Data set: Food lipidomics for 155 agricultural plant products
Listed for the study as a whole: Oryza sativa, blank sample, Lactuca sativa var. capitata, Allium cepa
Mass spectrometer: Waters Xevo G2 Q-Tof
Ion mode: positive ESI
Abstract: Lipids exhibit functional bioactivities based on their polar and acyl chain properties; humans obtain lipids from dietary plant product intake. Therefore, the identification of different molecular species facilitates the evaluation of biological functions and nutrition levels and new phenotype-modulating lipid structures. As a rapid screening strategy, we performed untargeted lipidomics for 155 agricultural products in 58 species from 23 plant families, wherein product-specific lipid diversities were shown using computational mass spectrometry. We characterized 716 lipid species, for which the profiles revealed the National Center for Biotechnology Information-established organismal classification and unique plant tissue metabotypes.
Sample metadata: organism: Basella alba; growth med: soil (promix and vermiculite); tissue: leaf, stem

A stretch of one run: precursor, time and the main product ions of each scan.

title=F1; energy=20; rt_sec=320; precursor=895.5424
616.2437|100;
556.2269|93;
615.2417|79;
555.2229|73;
557.2261|50;
617.2432|50;
895.5450|34;
614.2356|25;
584.2213|24;
583.2177|16;
585.2201|15;
558.2261|15;
618.2409|14;
893.5426|12

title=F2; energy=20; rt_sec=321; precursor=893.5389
615.2416|100;
555.2217|100;
614.2368|52;
556.2263|51;
616.2430|50;
893.5408|45;
583.2173|26;
617.2443|21;
557.2234|21;
584.2196|13;
481.1883|6;
585.2205|4;
482.1905|3;
582.2119|3

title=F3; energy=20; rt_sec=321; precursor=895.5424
616.2432|100;
556.2250|89;
615.2424|82;
555.2237|77;
557.2234|56;
617.2446|48;
895.5425|36;
584.2184|23;
614.2364|22;
583.2125|20;
558.2225|17;
618.2469|12;
585.2166|12;
893.5382|12

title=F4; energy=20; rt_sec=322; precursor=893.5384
615.2415|100;
555.2223|93;
614.2357|58;
616.2440|50;
556.2265|47;
893.5400|45;
583.2198|24;
617.2435|22;
557.2228|21;
584.2226|12;
585.2182|5;
557.1981|5;
481.1859|4;
833.5366|3

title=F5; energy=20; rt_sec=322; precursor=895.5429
616.2423|100;
556.2255|96;
615.2430|82;
555.2222|79;
617.2424|55;
557.2229|53;
895.5453|33;
614.2363|26;
558.2255|17;
585.2194|16;
584.1939|15;
584.2209|15;
583.2170|14;
618.2503|14

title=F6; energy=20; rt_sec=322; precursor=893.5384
555.2245|100;
615.2413|97;
616.2410|54;
614.2353|53;
556.2259|51;
893.5378|45;
583.2177|26;
557.2252|23;
617.2433|19;
584.2222|12;
587.2331|6;
481.1876|5;
482.1806|4;
558.2268|4

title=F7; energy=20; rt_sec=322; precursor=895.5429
616.2445|100;
555.2191|86;
556.2268|84;
615.2422|82;
557.2252|54;
617.2424|39;
895.5474|39;
584.2164|19;
614.2437|19;
893.5317|15;
558.2287|14;
585.2126|12;
583.2009|11;
583.2270|8

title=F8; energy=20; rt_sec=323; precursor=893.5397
555.2221|100;
615.2421|99;
614.2333|50;
893.5389|49;
556.2247|47;
616.2426|45;
583.2150|24;
557.2223|20;
617.2442|16;
584.2193|10;
481.1799|6;
585.2289|5;
558.2208|4;
587.2435|4

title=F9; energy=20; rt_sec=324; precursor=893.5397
615.2424|100;
555.2250|81;
556.2278|57;
616.2439|51;
614.2332|48;
893.5428|38;
583.2149|20;
557.2168|13;
617.2457|10;
584.2108|8;
557.2405|6;
481.1780|5;
585.2045|4;
833.4933|2

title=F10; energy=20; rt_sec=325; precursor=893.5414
555.2225|100;
615.2424|73;
893.5359|43;
556.2342|40;
616.2437|36;
614.2479|34;
615.2130|23;
614.2209|20;
583.2175|19;
617.2444|15;
584.2266|11;
557.2324|10;
481.1808|8;
557.2107|8

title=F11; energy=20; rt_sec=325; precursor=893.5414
555.2203|100;
615.2426|89;
614.2389|47;
556.2253|46;
616.2432|34;
893.5382|25;
583.2108|23;
557.2200|15;
557.1929|9;
584.2190|8;
617.2382|7;
557.2450|5;
556.1882|5;
482.1913|4

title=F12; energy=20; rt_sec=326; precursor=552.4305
121.0953|100;
133.1046|62;
471.3694|60;
183.1160|35;
119.0888|33;
145.1005|30;
173.1275|29;
157.0988|28;
460.3575|28;
197.1350|26;
204.1438|25;
187.1444|24;
109.1037|24;
105.0691|22

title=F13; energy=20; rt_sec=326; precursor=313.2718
141.0630|100;
109.0962|75;
207.0967|75

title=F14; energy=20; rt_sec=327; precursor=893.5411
615.2444|100;
555.2235|92;
556.2251|72;
614.2435|39;
616.2629|34;
616.2346|28;
893.5307|26;
583.2141|24;
557.2250|18;
556.2512|17;
614.2195|15;
617.2613|12;
614.1848|11;
617.2224|9

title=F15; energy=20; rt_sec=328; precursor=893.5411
555.2184|100;
615.2471|78;
614.2377|60;
893.5495|52;
556.2273|49;
616.2410|49;
557.2174|22;
617.2349|16;
451.7067|13;
584.2238|13;
583.2169|13;
557.2499|13;
615.2028|10;
496.1890|6

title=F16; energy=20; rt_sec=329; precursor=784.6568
184.0740|100;
151.0748|24;
191.1069|16;
205.1216|14;
109.1018|8;
184.0227|5;
123.1197|5;
163.1436|5;
147.1190|5;
149.1333|4;
192.1027|4;
173.1406|4;
750.6146|4;
185.0805|4

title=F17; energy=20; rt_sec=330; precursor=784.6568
184.0734|100;
151.0770|20;
191.1019|8;
191.1168|6;
135.1099|6;
161.1260|5;
149.1351|5;
353.3115|5;
217.1992|4;
178.0890|4;
163.1430|4;
750.6192|4;
107.0813|4;
133.0884|3

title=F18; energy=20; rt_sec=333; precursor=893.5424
615.2405|100;
614.2356|95;
555.2210|78;
616.2431|45;
556.2254|38;
893.5432|29;
617.2410|11;
557.2322|7;
557.2062|7;
481.1853|6;
617.2671|6;
583.2230|5;
554.2004|5;
482.1868|3

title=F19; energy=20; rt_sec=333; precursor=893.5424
614.2348|100;
615.2418|90;
555.2228|62;
616.2424|44;
556.2259|32;
893.5411|20;
617.2459|14;
557.2247|12;
481.1828|8;
557.1978|3;
583.2269|2;
482.1922|2

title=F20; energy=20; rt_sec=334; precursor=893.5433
614.2369|100;
615.2413|99;
555.2222|75;
616.2417|50;
556.2272|38;
893.5452|26;
557.2229|18;
617.2440|15;
481.1833|7;
482.1897|3

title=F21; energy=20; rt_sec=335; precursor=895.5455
615.2407|100;
616.2418|86;
556.2252|51;
614.2349|49;
555.2247|42;
617.2439|32;
557.2238|31;
895.5481|15;
618.2436|9;
558.2269|8;
482.1896|6;
481.1912|5;
893.5370|3;
483.1877|3

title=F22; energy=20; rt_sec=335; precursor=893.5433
614.2375|100;
615.2414|92;
555.2236|63;
616.2423|44;
556.2267|38;
893.5421|21;
557.2240|16;
617.2449|15;
481.1836|5;
482.1890|3;
583.2200|2

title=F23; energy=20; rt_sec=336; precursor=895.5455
615.2433|100;
616.2412|84;
556.2260|54;
614.2345|52;
555.2243|45;
617.2447|35;
557.2263|34;
895.5493|14;
618.2529|9;
482.1891|6;
481.1805|6;
483.1933|4;
558.2137|4;
558.2359|4

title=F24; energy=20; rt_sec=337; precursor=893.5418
614.2355|100;
615.2408|88;
555.2227|73;
616.2397|47;
556.2283|31;
893.5377|28;
557.2233|14;
617.2491|10;
481.1805|6;
482.1842|6;
583.2186|4

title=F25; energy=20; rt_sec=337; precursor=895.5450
615.2399|100;
616.2401|77;
556.2239|58;
614.2344|55;
617.2397|38;
555.2234|36;
557.2252|28;
895.5437|14;
558.2325|5;
584.2211|4;
482.1918|4;
481.1857|4;
555.1840|4;
618.2270|3

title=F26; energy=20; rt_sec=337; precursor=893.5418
614.2385|100;
615.2401|94;
555.2220|69;
616.2442|52;
556.2267|37;
893.5358|27;
557.2236|16;
617.2436|13;
481.1875|7;
482.1848|3;
583.2181|3;
615.1732|3;
588.2625|2;
584.2296|2

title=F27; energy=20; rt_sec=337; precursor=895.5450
615.2412|100;
616.2415|89;
556.2261|55;
614.2377|48;
555.2148|44;
617.2473|31;
557.2256|30;
555.2372|17;
895.5468|15;
618.2348|14;
617.2269|14;
558.2256|9;
481.1788|5;
618.2668|5

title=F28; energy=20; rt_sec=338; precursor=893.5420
614.2352|100;
615.2443|89;
555.2241|80;
616.2427|47;
556.2255|36;
893.5339|23;
617.2419|13;
557.2256|13;
481.1870|5;
482.1910|3

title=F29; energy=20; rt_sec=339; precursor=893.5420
615.2448|100;
614.2374|86;
555.2258|59;
616.2402|44;
556.2285|31;
893.5521|21;
617.2391|14;
557.2141|12;
556.2001|7;
583.2325|5;
481.1886|5;
557.2462|4;
482.1967|4;
544.7666|2

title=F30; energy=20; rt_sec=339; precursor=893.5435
614.2405|100;
615.2439|91;
555.2228|61;
616.2446|39;
556.2222|29;
893.5463|21;
617.2393|19;
557.2289|17;
616.2074|8;
583.2063|5;
481.1907|3;
482.1975|3;
588.2242|3;
614.1614|2

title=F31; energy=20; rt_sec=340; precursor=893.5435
615.2406|100;
614.2344|82;
616.2449|67;
555.2186|47;
556.2296|27;
614.2078|26;
893.5417|16;
556.2082|16;
583.2070|9;
557.2261|9;
481.1859|8;
617.2344|6;
555.0732|4;
207.9993|4

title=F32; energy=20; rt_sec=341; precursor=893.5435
615.2463|100;
555.2178|95;
616.2255|70;
614.2501|62;
616.2501|50;
893.5461|41;
556.2281|39;
614.2210|34;
557.2294|24;
617.2434|19;
583.2158|10;
557.2065|9;
208.0035|9;
481.1955|9

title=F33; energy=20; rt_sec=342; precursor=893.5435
615.2392|100;
614.2379|99;
555.2210|85;
556.2241|43;
616.2423|39;
555.1933|20;
893.5499|19;
557.2329|19;
583.2289|14;
617.2465|13;
617.2785|13;
208.0015|12;
616.2663|11;
585.1871|8

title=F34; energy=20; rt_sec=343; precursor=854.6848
184.0718|100;
397.3753|59;
397.3917|49;
407.2692|48;
659.5801|48;
398.3757|37;
405.2481|37;
255.2118|28;
313.2836|23;
311.2739|22;
423.2775|22;
123.1107|21;
396.3759|21;
338.2876|21

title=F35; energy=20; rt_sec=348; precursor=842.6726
184.0704|100;
383.3692|39;
842.6614|20;
384.3692|14;
345.2503|4;
275.2292|3;
185.0717|3;
161.1328|2;
175.1465|2;
383.3338|2;
124.9952|2;
407.2752|2

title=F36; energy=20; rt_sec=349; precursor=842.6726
184.0733|100;
383.3627|28;
842.6847|16;
384.3707|15;
383.3759|10;
185.0778|8;
184.1211|7;
389.2740|5;
149.1302|5;
725.7082|4;
184.0413|4;
185.0920|4;
648.6141|4;
243.2070|3

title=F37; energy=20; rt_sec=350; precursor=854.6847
395.3663|100;
389.2655|83;
407.2737|65;
184.0730|52;
396.3758|41;
293.2525|37;
255.2086|36;
362.2510|33;
259.2308|30;
317.2438|30;
329.2523|27;
371.2493|25;
397.3769|24;
135.0830|24

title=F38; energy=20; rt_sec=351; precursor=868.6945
593.2695|100;
409.3798|71;
184.0757|43;
533.2509|39;
592.2628|29;
868.6818|26;
203.1751|24;
184.0671|24;
191.1792|23;
410.3824|23;
582.1068|17;
109.1022|16;
149.1349|13;
217.1982|12

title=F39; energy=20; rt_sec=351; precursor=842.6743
184.0712|100;
383.3710|16;
384.3659|11;
663.6405|8;
383.3448|5;
669.4942|5;
495.3522|4;
185.0777|4;
149.1321|3;
681.6550|3;
659.6183|3;
273.2682|3;
203.1739|2;
163.1443|2

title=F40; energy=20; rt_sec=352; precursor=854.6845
395.3644|100;
184.0740|93;
343.2609|33;
255.2063|32;
396.3548|28;
297.2595|28;
390.2856|28;
425.2762|28;
389.2755|21;
408.2838|21;
311.2699|21;
189.1654|20;
201.1617|19;
407.2654|19

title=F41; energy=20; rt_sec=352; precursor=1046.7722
425.3955|100;
687.6259|68;
337.2696|67;
337.2410|15;
426.4083|15;
705.6614|14;
688.6331|13;
338.2877|8;
263.2400|5;
338.2724|4;
597.5050|4;
297.1561|4;
613.4875|4;
409.3073|3

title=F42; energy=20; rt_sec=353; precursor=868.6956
184.0728|100;
409.3784|89;
593.2794|45;
868.6893|28;
533.2496|27;
191.1790|27;
205.1954|19;
135.1127|19;
410.3919|18;
592.2670|17;
177.1642|16;
410.3765|16;
109.1024|14;
203.1825|13

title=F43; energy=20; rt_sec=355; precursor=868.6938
184.0726|100;
409.3814|75;
593.2701|37;
203.1814|26;
217.1987|24;
593.2977|19;
109.1025|13;
191.1805|11;
533.2599|11;
410.3779|11;
217.1874|10;
117.0837|10;
592.2735|10;
407.2790|10

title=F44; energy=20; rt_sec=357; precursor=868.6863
184.0742|100;
593.2647|41;
868.6916|37;
533.2562|17;
592.2682|15;
409.3818|14;
593.2926|10;
685.6094|9;
149.1327|6;
410.3926|4;
217.1938|3;
317.2327|3;
185.0804|3;
409.4072|2

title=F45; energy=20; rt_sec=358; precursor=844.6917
184.0738|100;
401.2844|40;
409.3838|40;
402.2966|14;
205.1938|13;
239.2348|13;
844.7000|12;
184.0269|9;
842.6625|9;
109.0968|8;
123.1157|8;
149.1333|7;
410.3769|7;
127.0400|7

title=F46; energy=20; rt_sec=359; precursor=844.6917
184.0739|100;
401.2926|67;
409.3827|46;
239.2400|22;
410.3831|17;
383.2857|16;
217.1963|13;
109.0985|12;
327.3047|10;
191.1782|10;
205.1950|9;
123.1185|8;
127.0386|8;
326.2631|8

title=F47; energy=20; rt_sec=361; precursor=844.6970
184.0738|100;
401.2863|50;
409.3927|26;
844.6885|24;
239.2271|14;
177.1604|14;
410.3937|13;
185.0756|12;
409.3705|12;
191.1789|10;
383.2809|9;
203.1810|9;
109.1002|7;
184.1684|6

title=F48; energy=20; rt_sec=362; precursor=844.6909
184.0735|100;
409.3839|45;
844.6920|28;
401.2893|25;
203.1773|14;
191.1783|9;
410.3676|7;
149.1309|7;
163.1455|7;
123.1160|7;
327.3063|6;
410.3940|6;
109.1026|6;
383.2743|5

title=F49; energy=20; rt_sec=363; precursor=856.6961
184.0733|100;
397.3718|56;
661.6237|35;
339.2918|29;
395.3644|22;
427.2965|13;
391.2904|13;
339.2813|13;
676.6635|11;
136.1087|11;
135.1129|10;
123.0809|9;
147.1148|9;
389.2786|9

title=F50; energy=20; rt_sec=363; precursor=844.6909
184.0735|100;
409.3831|32;
844.6812|22;
401.2862|21;
410.3876|9;
205.1948|8;
402.2856|8;
217.1939|7;
203.1765|5;
192.7858|5;
109.0994|5;
185.0726|4;
402.1764|4;
149.1315|4

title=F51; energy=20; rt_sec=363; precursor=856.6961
184.0735|100;
397.3650|88;
661.6140|48;
184.0641|44;
339.2963|40;
395.3633|35;
398.3771|25;
339.2803|25;
661.6462|23;
676.6577|23;
661.9042|20;
229.1891|18;
662.6213|17;
695.7067|17

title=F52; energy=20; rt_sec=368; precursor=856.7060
395.3662|100;
391.2798|83;
409.2946|59;
373.2675|54;
409.2773|51;
396.3714|50;
184.0703|48;
395.3462|40;
676.6599|39;
397.3612|36;
255.2119|36;
410.2939|36;
175.1508|31;
694.6483|28

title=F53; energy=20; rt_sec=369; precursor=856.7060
395.3662|100;
255.2110|55;
409.2918|47;
396.3717|44;
184.0762|42;
391.2878|42;
427.3100|36;
373.2733|32;
355.2650|16;
392.2825|12;
256.2178|12;
391.2710|12;
297.2632|12;
323.2625|12

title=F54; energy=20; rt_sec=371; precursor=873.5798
593.2723|100;
873.5781|91;
594.2763|91;
871.5692|56;
534.2573|50;
533.2514|45;
592.2667|26;
595.2814|23;
535.2590|12;
184.0746|4;
596.2733|3;
460.2233|3;
689.6333|2;
184.0641|2

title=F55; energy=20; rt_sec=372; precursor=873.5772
593.2709|100;
594.2762|74;
873.5780|63;
871.5692|60;
533.2532|53;
534.2556|46;
592.2667|26;
595.2806|15;
184.0747|10;
535.2609|8;
871.7000|4;
687.6225|3;
689.6473|3;
459.2182|2

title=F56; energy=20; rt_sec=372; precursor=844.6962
184.0714|100;
401.2776|70;
409.3752|53;
184.0825|52;
383.3659|48;
149.1363|22;
313.2917|22;
715.6799|21;
409.2896|14;
715.6506|14;
203.2318|13;
410.3902|13;
717.6556|12;
402.3036|11

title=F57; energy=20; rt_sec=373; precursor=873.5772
593.2723|100;
873.5770|71;
594.2770|68;
871.5704|64;
533.2529|47;
534.2559|44;
592.2656|28;
595.2809|15;
184.0728|13;
535.2635|9;
185.0743|4;
871.7054|4;
410.3794|3;
687.6069|3

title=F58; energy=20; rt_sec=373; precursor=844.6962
184.0746|100;
409.3844|25;
715.6467|20;
402.2809|16;
401.2816|15;
409.3718|12;
716.6542|11;
383.3876|11;
410.3786|10;
203.1788|8;
189.1647|7;
243.2236|7;
217.1934|6;
383.2833|5

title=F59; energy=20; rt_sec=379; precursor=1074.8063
453.4266|100;
715.6509|62;
337.2693|61;
441.2847|55;
1074.8136|39;
337.2870|37;
454.4293|36;
716.6613|36;
439.2560|29;
339.2867|27;
265.2586|24;
441.2688|23;
263.2331|19;
329.2247|18

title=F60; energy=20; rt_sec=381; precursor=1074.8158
441.2832|100;
337.2683|66;
1074.8190|51;
453.4286|36;
339.2788|32;
265.2521|29;
442.2841|23;
339.2982|20;
599.5083|20;
715.6515|18;
439.2720|18;
715.6232|17;
263.2344|16;
453.4442|16

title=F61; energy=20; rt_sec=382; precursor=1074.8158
441.2826|100;
1074.8163|58;
339.2877|50;
337.2837|34;
716.6187|34;
453.4341|27;
442.2832|25;
349.2773|24;
716.6669|18;
337.2669|18;
715.6558|18;
439.2668|17;
617.5174|15;
405.2619|14

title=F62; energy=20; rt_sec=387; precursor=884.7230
184.0739|100;
423.4012|49;
175.1470|33;
419.3181|15;
193.1207|15;
219.2114|15;
149.1316|14;
177.1651|12;
409.2801|11;
409.2950|11;
123.1182|10;
395.3748|9;
373.2694|9;
427.2992|9

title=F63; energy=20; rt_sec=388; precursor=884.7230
184.0734|100;
884.7290|19;
299.2770|7;
423.4024|7;
149.1303|7;
203.1817|6;
591.2567|6;
424.3986|5;
218.1911|5;
607.2350|5;
339.2979|5;
701.6624|5;
185.0779|4;
111.1206|4

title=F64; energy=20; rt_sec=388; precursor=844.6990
409.3823|100;
184.0756|49;
410.3821|38;
401.2927|36;
191.1813|29;
205.1953|25;
189.1612|20;
233.2123|17;
217.1958|10;
231.2107|10;
123.1160|8;
383.2799|8;
177.1608|8;
127.0413|7

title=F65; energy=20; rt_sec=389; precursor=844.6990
409.3838|100;
184.0745|47;
205.1942|33;
410.3840|29;
401.2918|28;
191.1804|22;
189.1638|20;
383.3668|19;
410.4049|17;
121.0986|15;
123.1205|11;
192.1769|9;
231.2077|8;
429.3086|8

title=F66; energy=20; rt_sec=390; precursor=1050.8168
441.2821|100;
415.2702|64;
313.2764|35;
239.2375|35;
265.2547|30;
442.2874|24;
1050.8242|22;
339.2903|20;
423.2701|20;
416.2704|14;
439.2587|13;
341.2317|13;
601.5209|12;
337.2795|12

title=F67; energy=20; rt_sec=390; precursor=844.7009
409.3847|100;
184.0727|37;
205.1945|18;
401.2869|17;
189.1640|16;
149.1363|13;
383.3570|11;
410.3831|11;
203.1813|7;
402.2840|7;
192.1795|6;
410.4040|6;
191.1798|6;
217.2009|6

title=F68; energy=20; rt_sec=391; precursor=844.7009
409.3845|100;
184.0743|95;
191.1794|34;
410.3923|30;
205.1953|28;
383.3693|24;
109.1046|17;
189.1668|16;
411.3957|13;
219.2083|13;
123.1181|12;
410.3675|12;
718.6706|11;
163.1461|10

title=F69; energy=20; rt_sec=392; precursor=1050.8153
441.2837|100;
313.2724|33;
415.2660|28;
265.2538|27;
337.2693|25;
442.2834|25;
439.2669|19;
239.2386|18;
265.2343|18;
575.5088|15;
1050.8303|13;
349.2719|12;
577.5210|11;
578.5213|10

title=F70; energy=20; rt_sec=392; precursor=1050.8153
441.2823|100;
337.2695|34;
1050.8229|31;
313.2827|27;
265.2528|25;
339.2874|23;
415.2643|23;
439.2806|15;
442.2832|14;
349.2707|14;
239.2349|13;
439.2580|13;
423.2667|13;
263.2395|13

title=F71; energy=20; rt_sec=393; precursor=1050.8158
313.2731|100;
441.2802|71;
441.2964|63;
415.2741|44;
265.2498|37;
575.5013|36;
439.2708|34;
337.2714|33;
442.2939|27;
263.2402|26;
439.2488|25;
359.2173|21;
239.2412|20;
264.2390|19

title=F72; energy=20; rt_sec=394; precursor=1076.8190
339.2859|100;
717.6662|92;
453.4248|73;
441.2833|37;
718.6653|35;
1076.8311|26;
340.2927|25;
439.2651|17;
454.4445|16;
718.6952|16;
735.6978|11;
719.6771|11;
265.2528|10;
442.2896|10

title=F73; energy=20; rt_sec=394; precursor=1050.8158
441.2909|100;
313.2758|40;
415.2616|27;
265.2496|27;
439.2656|26;
263.2350|24;
1050.8091|21;
337.2791|19;
441.2570|19;
314.2780|18;
349.2706|14;
575.4998|13;
239.2306|13;
245.2234|12

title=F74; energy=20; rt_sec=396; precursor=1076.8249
339.2879|100;
441.2840|96;
717.6774|56;
453.4229|43;
337.2721|38;
718.6714|36;
265.2564|27;
453.4488|20;
717.6417|20;
442.2778|19;
601.5177|19;
439.2725|19;
175.1513|15;
604.5202|14

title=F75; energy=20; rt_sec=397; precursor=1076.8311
441.2885|100;
339.2890|86;
717.6730|56;
1076.8418|44;
453.4319|38;
349.2758|22;
718.6728|21;
601.5261|18;
340.3019|17;
442.2823|16;
439.2729|15;
263.2274|15;
603.5366|14;
443.2922|13

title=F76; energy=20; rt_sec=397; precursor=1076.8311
441.2804|100;
453.4229|93;
1076.8361|70;
339.2868|67;
717.6672|67;
359.2454|35;
349.1756|33;
337.2615|29;
442.2650|26;
601.5090|23;
439.2454|20;
265.2500|20;
349.2759|16;
602.5065|15

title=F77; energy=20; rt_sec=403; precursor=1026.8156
415.2634|100;
441.2824|80;
239.2360|75;
313.2723|57;
551.5148|37;
416.2729|35;
1026.8147|27;
577.5060|24;
265.2488|23;
420.1454|21;
339.2899|21;
442.2879|20;
349.2699|15;
135.1196|15

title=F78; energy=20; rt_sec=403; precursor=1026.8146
441.2837|100;
313.2738|70;
415.2698|57;
442.2799|41;
239.2375|40;
416.2676|25;
577.5168|25;
551.5061|22;
441.2589|21;
397.2616|19;
415.2518|19;
1026.8168|18;
265.2467|17;
237.2245|14

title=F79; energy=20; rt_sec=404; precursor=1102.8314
481.4600|100;
337.2711|82;
743.6932|78;
744.6833|24;
482.4633|23;
338.2751|15;
762.6973|11;
761.6862|11;
744.7173|10;
482.4413|7;
263.2444|6;
761.7209|6;
338.2882|5;
308.2959|5

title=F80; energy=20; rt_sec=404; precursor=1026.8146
441.2755|100;
313.2746|80;
415.2686|67;
239.2399|55;
1026.8287|32;
442.2838|27;
416.2704|21;
551.5086|19;
577.5146|19;
349.2764|17;
265.2593|16;
314.2793|15;
179.1423|14;
423.2721|14

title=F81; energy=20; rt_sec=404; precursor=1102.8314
481.4587|100;
743.6857|91;
337.2748|70;
482.4654|29;
1102.8375|22;
744.7040|17;
745.6784|17;
338.2791|17;
263.2383|11;
499.4770|11;
744.6757|11;
761.7155|10;
762.6979|10;
125.1227|5

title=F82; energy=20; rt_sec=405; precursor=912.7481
337.2718|100;
453.4193|97;
715.6508|89;
453.4401|66;
338.2699|31;
454.4330|30;
717.6749|20;
716.6533|20;
716.6843|16;
734.6725|16;
338.2875|9;
455.4392|8;
263.2492|7;
121.0994|5

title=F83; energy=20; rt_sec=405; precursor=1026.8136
441.2804|100;
415.2661|75;
313.2751|64;
239.2384|37;
265.2565|29;
1026.8187|27;
442.2883|22;
551.4938|19;
577.5275|16;
387.2678|15;
405.2478|12;
339.2828|12;
416.2638|12;
551.5165|9

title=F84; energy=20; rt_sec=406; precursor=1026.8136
441.2858|100;
415.2737|78;
313.2749|71;
441.2652|30;
265.2542|24;
551.5062|21;
313.2878|20;
442.2799|20;
239.2370|19;
340.3065|16;
577.5205|15;
442.2962|13;
1026.8040|13;
240.2285|12

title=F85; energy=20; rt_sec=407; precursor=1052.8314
441.2819|100;
415.2684|47;
265.2526|46;
1052.8225|41;
441.2972|40;
313.2726|39;
442.2908|27;
349.2691|26;
577.5071|22;
339.2928|21;
577.5405|17;
339.2772|16;
443.2886|11;
313.2595|11

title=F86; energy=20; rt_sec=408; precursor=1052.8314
441.2797|100;
415.2602|30;
577.5051|25;
265.2544|25;
442.2768|24;
313.2765|21;
415.2803|18;
339.2922|18;
423.2720|17;
349.2739|12;
1052.8193|11;
109.1000|10;
239.2339|9;
443.3008|8

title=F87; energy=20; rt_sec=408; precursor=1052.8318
441.2825|100;
415.2641|39;
265.2465|29;
1052.8296|28;
339.2827|25;
577.5061|24;
313.2751|23;
442.2917|20;
443.3094|19;
349.2739|16;
405.2615|16;
359.2564|15;
340.2922|13;
578.5182|11

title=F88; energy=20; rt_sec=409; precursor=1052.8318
441.2943|100;
441.2724|97;
313.2692|77;
1052.8213|66;
577.5216|63;
441.2489|58;
265.2546|53;
415.2736|46;
405.2611|29;
442.2926|26;
339.2962|22;
313.2892|22;
314.2759|21;
415.2577|20

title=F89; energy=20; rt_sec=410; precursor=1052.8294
441.2830|100;
313.2740|33;
442.2862|33;
339.2912|27;
415.2771|26;
577.5234|26;
349.2733|21;
265.2506|20;
239.2369|17;
443.3071|16;
415.2581|15;
578.5307|15;
265.2627|15;
603.5341|14

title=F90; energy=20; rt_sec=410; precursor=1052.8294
441.2837|100;
313.2766|55;
339.2879|53;
239.2304|51;
265.2555|39;
577.5049|36;
443.2866|33;
349.2602|29;
415.2739|29;
1052.8164|24;
442.2877|22;
575.5049|18;
341.3011|14;
578.5227|13

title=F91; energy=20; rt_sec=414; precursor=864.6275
264.0670|100;
266.0845|100;
524.2919|26;
687.4898|22;
864.6373|22;
388.1973|17;
265.0761|13;
109.1028|12;
320.1272|12;
121.1036|9;
182.0672|8;
271.2464|8;
387.1820|8;
524.3351|8
